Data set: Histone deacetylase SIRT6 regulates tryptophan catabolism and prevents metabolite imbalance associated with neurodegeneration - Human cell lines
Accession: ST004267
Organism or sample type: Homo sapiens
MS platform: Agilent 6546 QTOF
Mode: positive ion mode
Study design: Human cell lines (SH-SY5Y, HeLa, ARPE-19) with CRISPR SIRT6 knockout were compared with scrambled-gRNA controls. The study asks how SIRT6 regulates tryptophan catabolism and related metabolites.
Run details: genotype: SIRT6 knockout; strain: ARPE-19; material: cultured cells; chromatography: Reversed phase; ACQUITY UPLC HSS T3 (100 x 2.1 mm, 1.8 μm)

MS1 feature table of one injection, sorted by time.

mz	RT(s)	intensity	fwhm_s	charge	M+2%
310.975	76	3.0e4	9	-	-
170.041	76	3.0e4	9	-	-
280.979	76	2.9e4	8	-	-
183.963	76	2.9e4	8	-	-
281.978	76	2.8e4	8	2	-
188.175	76	2.6e4	8	-	-
269.948	76	2.6e4	9	-	-
68.016	76	2.3e4	9	-	-
243.000	76	2.2e4	8	-	-
95.545	76	2.1e4	9	-	-
243.997	76	2.1e4	8	-	-
340.968	76	1.9e4	10	-	-
296.942	76	1.8e4	8	-	-
109.578	78	1.4e5	6	-	-
161.128	78	7.2e4	6	-	-
117.594	78	6.0e4	9	-	-
94.591	78	4.6e4	10	-	-
200.075	78	4.4e4	5	-	-
132.077	78	4.4e4	8	-	-
149.597	78	3.5e4	8	-	-
83.036	78	3.1e4	9	-	-
171.005	78	2.3e4	8	-	-
78.994	78	2.0e4	8	-	-
281.479	78	1.9e4	6	-	-
61.509	78	1.9e4	9	-	-
198.087	79	1.5e5	5	-	-
145.558	79	1.2e5	5	-	-
121.068	79	1.1e5	5	-	-
325.160	79	7.4e4	4	-	-
179.545	79	6.6e4	5	-	-
51.057	79	6.0e4	4	-	-
234.181	79	5.8e4	10	-	-
241.129	79	5.5e4	5	-	-
130.086	79	5.4e4	6	-	-
218.149	79	4.8e4	6	-	-
167.021	79	4.3e4	9	-	-
112.555	79	4.0e4	5	-	-
123.594	79	3.9e4	5	-	-
353.946	79	3.4e4	9	1	-
180.047	79	3.0e4	5	-	-
